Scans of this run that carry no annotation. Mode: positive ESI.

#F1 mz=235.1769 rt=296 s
86.0956,100;136.0098,20;194.0910,20;194.9851,9;217.1588,22;229.9991,16.

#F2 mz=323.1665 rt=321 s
117.0701,41;176.0790,100;197.0311,45;197.0625,72;203.1273,51;215.1042,53;259.1663,42;296.1689,47;308.1359,43;321.1967,57.

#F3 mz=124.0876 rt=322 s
91.0240,17;124.0886,100.

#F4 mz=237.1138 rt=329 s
86.0958,21;119.0479,100;235.1834,23;237.1116,20.

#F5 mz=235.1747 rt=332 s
86.0953,100;119.0504,44;125.0894,40;192.9436,40;194.9854,55;195.0842,16;206.9018,43;217.1110,31;230.8805,17.

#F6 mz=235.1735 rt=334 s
86.0983,100;108.0563,42;125.0277,38;192.9582,45;218.1115,27.

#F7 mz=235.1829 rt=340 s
86.0978,30;177.1218,3;195.0318,2;219.0337,3;219.1308,3;235.1794,100.

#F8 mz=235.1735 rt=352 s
86.0949,100;87.0983,12;125.0349,33;153.1247,13;174.0643,5.

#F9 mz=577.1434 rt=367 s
149.0217,64;175.0367,18;193.0452,60;219.0638,36;270.0446,19;359.0724,19;385.0796,100;386.0885,27;387.1006,33;533.0974,26.

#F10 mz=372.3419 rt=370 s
283.2628,100;284.2680,12;372.3470,72.

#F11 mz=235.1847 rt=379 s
86.0965,100.

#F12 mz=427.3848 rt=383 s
273.9608,4;324.3267,100;325.3322,29;427.3903,16.

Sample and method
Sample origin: Homo sapiens
Instrument: maXis
Preparation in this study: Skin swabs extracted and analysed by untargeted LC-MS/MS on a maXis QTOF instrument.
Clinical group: psoriasis
Material: skin swab
Title: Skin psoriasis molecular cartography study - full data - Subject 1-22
